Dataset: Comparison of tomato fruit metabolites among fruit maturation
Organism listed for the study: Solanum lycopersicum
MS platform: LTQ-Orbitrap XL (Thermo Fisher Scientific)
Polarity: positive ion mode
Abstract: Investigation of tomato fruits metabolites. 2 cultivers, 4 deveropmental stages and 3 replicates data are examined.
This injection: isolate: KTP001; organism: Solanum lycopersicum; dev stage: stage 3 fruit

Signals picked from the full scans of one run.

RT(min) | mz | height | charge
25.82 | 578.456 | 6.2e4 | -
25.82 | 560.306 | 4.5e4 | -
25.91 | 122.096 | 2.0e5 | -
25.91 | 127.039 | 1.8e5 | -
25.91 | 902.511 | 5.9e4 | 1
25.91 | 197.117 | 4.8e4 | -
25.91 | 235.175 | 4.2e4 | -
25.91 | 578.298 | 4.1e4 | -
25.91 | 207.159 | 4.0e4 | -
25.91 | 578.354 | 3.5e4 | -
25.94 | 253.143 | 3.4e4 | -
25.96 | 327.134 | 6.7e4 | -
25.96 | 578.361 | 3.9e4 | 3
25.96 | 190.056 | 3.5e4 | -
25.96 | 578.519 | 3.4e4 | -
25.98 | 127.039 | 2.1e5 | -
25.98 | 578.423 | 5.1e4 | -
25.98 | 190.065 | 5.1e4 | -
25.98 | 199.315 | 4.9e4 | -
25.98 | 190.060 | 4.7e4 | -
25.98 | 578.472 | 4.7e4 | -
25.98 | 190.049 | 4.1e4 | -
25.98 | 190.043 | 3.9e4 | -
25.98 | 190.082 | 3.8e4 | -
25.98 | 271.081 | 3.7e4 | -
25.98 | 641.270 | 3.5e4 | -
26.00 | 145.050 | 3.1e5 | 1
26.00 | 115.062 | 2.3e5 | -
26.00 | 810.917 | 2.3e5 | -
26.00 | 370.733 | 1.8e5 | 2
26.00 | 241.071 | 1.3e5 | 1
26.00 | 528.771 | 1.2e5 | 2
26.00 | 358.172 | 8.8e4 | 3
26.00 | 451.759 | 7.2e4 | 2
26.00 | 199.313 | 5.7e4 | -
26.00 | 578.605 | 4.9e4 | -
26.00 | 544.740 | 4.6e4 | -
26.00 | 710.447 | 4.5e4 | 1
26.00 | 190.053 | 4.1e4 | -
26.00 | 190.071 | 4.1e4 | -
26.00 | 190.077 | 3.8e4 | -
26.00 | 190.046 | 3.8e4 | -
26.00 | 190.088 | 3.3e4 | -
26.00 | 190.032 | 3.2e4 | -
26.00 | 190.035 | 3.2e4 | -
26.02 | 436.754 | 2.6e5 | 2
26.02 | 259.081 | 2.0e5 | -
26.02 | 740.458 | 1.9e5 | 1
26.02 | 872.500 | 1.6e5 | 1
26.02 | 487.166 | 1.2e5 | 1
26.02 | 115.039 | 1.1e5 | -
26.02 | 355.727 | 9.5e4 | -
26.02 | 619.208 | 7.8e4 | 1
26.02 | 289.706 | 7.7e4 | -
26.02 | 539.301 | 7.2e4 | -
26.02 | 327.140 | 7.1e4 | -
26.02 | 818.413 | 5.6e4 | 2
26.02 | 133.050 | 4.6e4 | -
26.02 | 115.174 | 4.3e4 | -
26.02 | 289.092 | 4.2e4 | -
26.02 | 190.068 | 3.7e4 | -
26.05 | 517.780 | 1.7e5 | 2
26.05 | 199.309 | 5.7e4 | -
26.05 | 578.632 | 3.9e4 | -
26.05 | 578.750 | 3.7e4 | -
26.05 | 1034.599 | 3.3e4 | 1
26.07 | 810.415 | 2.6e5 | 1
26.07 | 559.756 | 5.1e4 | -
26.07 | 307.991 | 3.4e4 | -
26.07 | 536.758 | 3.2e4 | -
26.10 | 1065.548 | 2.1e5 | 1
26.10 | 356.229 | 4.5e4 | -
26.10 | 578.314 | 4.1e4 | 3
26.10 | 579.390 | 3.9e4 | -
26.12 | 1100.585 | 1.1e5 | 1
26.12 | 741.442 | 5.8e4 | 1
26.12 | 1101.696 | 5.2e4 | -
26.12 | 350.217 | 4.6e4 | -
26.12 | 348.202 | 4.0e4 | -
26.12 | 578.509 | 3.9e4 | -
26.15 | 636.411 | 5.6e4 | 1
26.15 | 255.159 | 5.4e4 | -
26.15 | 578.480 | 3.9e4 | -
26.20 | 362.217 | 4.8e4 | -
26.20 | 578.547 | 3.6e4 | -
26.28 | 578.556 | 4.8e4 | -
26.35 | 696.192 | 2.2e5 | 1
26.35 | 679.166 | 1.4e5 | 1
26.35 | 499.123 | 8.6e4 | 1
26.35 | 235.184 | 7.6e4 | -
26.35 | 327.139 | 5.5e4 | -
26.35 | 517.134 | 3.5e4 | -
26.41 | 327.125 | 5.3e4 | -
26.44 | 111.080 | 4.5e4 | -
26.44 | 348.238 | 3.6e4 | -
26.47 | 404.264 | 3.7e4 | -
26.47 | 235.186 | 3.3e4 | -
26.50 | 578.211 | 3.4e4 | -
26.53 | 199.308 | 5.6e4 | -
26.56 | 523.254 | 1.1e5 | 1
26.56 | 275.201 | 7.3e4 | 1
26.59 | 578.314 | 3.6e4 | -
26.59 | 541.264 | 3.4e4 | -
26.62 | 364.233 | 4.7e4 | -
26.62 | 269.138 | 3.3e4 | -
26.65 | 216.196 | 7.5e4 | -
26.68 | 578.457 | 4.2e4 | -
26.68 | 327.144 | 3.7e4 | -
26.71 | 273.076 | 1.2e5 | -
26.71 | 578.267 | 3.4e4 | -
26.71 | 360.238 | 3.3e4 | -
26.74 | 147.031 | 6.7e4 | -
26.74 | 327.162 | 4.7e4 | -
26.74 | 578.347 | 4.7e4 | -
26.77 | 327.149 | 4.7e4 | -
26.80 | 578.564 | 5.2e4 | -
26.80 | 390.249 | 4.2e4 | -
26.80 | 416.373 | 3.2e4 | -
26.83 | 306.191 | 4.9e4 | -
26.83 | 578.626 | 3.6e4 | -
26.86 | 318.191 | 6.0e4 | -
26.86 | 578.551 | 4.0e4 | -
26.86 | 290.160 | 3.3e4 | -
26.89 | 199.311 | 6.9e4 | -
26.89 | 578.573 | 4.3e4 | -
26.89 | 578.599 | 3.6e4 | -
26.89 | 578.448 | 3.3e4 | -
26.92 | 327.124 | 5.8e4 | -
26.95 | 318.227 | 4.5e4 | -
27.04 | 327.129 | 4.9e4 | -
27.07 | 235.184 | 8.2e4 | -
27.07 | 327.141 | 4.5e4 | -
27.26 | 578.257 | 3.4e4 | -
27.29 | 661.287 | 1.1e5 | 1
27.29 | 578.308 | 3.4e4 | -
27.32 | 578.496 | 3.3e4 | -
27.37 | 199.313 | 6.0e4 | -
27.37 | 327.109 | 4.6e4 | -
27.40 | 275.200 | 1.3e5 | 1
27.40 | 578.618 | 3.8e4 | -
27.43 | 523.254 | 1.6e5 | 1
27.43 | 541.264 | 1.3e5 | 1
27.43 | 558.291 | 7.7e4 | 1
27.43 | 327.112 | 4.7e4 | -
27.45 | 327.121 | 5.3e4 | -
27.45 | 787.308 | 4.3e4 | -
27.45 | 190.053 | 4.2e4 | -
27.50 | 327.115 | 7.4e4 | -
27.50 | 184.514 | 4.2e4 | -
27.52 | 273.068 | 3.2e5 | -
27.52 | 578.364 | 5.1e4 | -
27.55 | 273.062 | 1.8e5 | 1
27.55 | 273.090 | 1.6e5 | -
27.57 | 153.018 | 1.5e5 | 1
27.57 | 147.044 | 1.3e5 | -
27.57 | 274.083 | 8.2e4 | -
27.57 | 199.314 | 7.3e4 | -
27.57 | 190.058 | 5.0e4 | -
27.57 | 190.055 | 4.9e4 | -
27.57 | 190.065 | 4.6e4 | -
27.57 | 190.069 | 4.6e4 | -
27.57 | 190.050 | 4.6e4 | -
27.57 | 190.042 | 4.2e4 | -
27.57 | 578.537 | 3.8e4 | -
27.59 | 368.022 | 2.7e5 | 1
27.59 | 190.061 | 4.7e4 | -
27.59 | 190.046 | 4.3e4 | -
27.59 | 176.528 | 4.0e4 | -
27.59 | 598.056 | 3.8e4 | 1
27.59 | 578.526 | 3.8e4 | -
27.59 | 578.595 | 3.8e4 | -
27.61 | 569.102 | 2.3e5 | 1
27.61 | 341.051 | 5.3e4 | -
27.61 | 190.077 | 3.8e4 | -
27.61 | 190.036 | 3.7e4 | -
27.61 | 578.490 | 3.5e4 | -
27.64 | 357.028 | 9.5e4 | -
27.64 | 273.045 | 7.7e4 | -
27.64 | 273.109 | 7.3e4 | -
27.64 | 273.042 | 7.2e4 | -
27.64 | 274.072 | 6.4e4 | -
27.64 | 578.458 | 5.9e4 | -
27.64 | 343.039 | 4.4e4 | -
27.64 | 327.125 | 4.2e4 | -
27.64 | 578.470 | 4.1e4 | -
27.64 | 578.503 | 4.1e4 | -
27.64 | 578.425 | 4.0e4 | -
27.64 | 358.067 | 3.8e4 | -
27.64 | 197.042 | 3.7e4 | -
27.66 | 273.092 | 1.9e5 | -
27.66 | 273.060 | 1.4e5 | -
27.66 | 578.447 | 4.1e4 | -
27.66 | 578.412 | 4.0e4 | -
27.66 | 190.074 | 3.8e4 | -
27.71 | 199.317 | 6.8e4 | -
27.71 | 235.188 | 4.1e4 | -
27.71 | 578.388 | 3.3e4 | -
27.86 | 290.196 | 5.5e4 | -
27.86 | 316.212 | 3.8e4 | -
27.89 | 327.117 | 5.7e4 | -
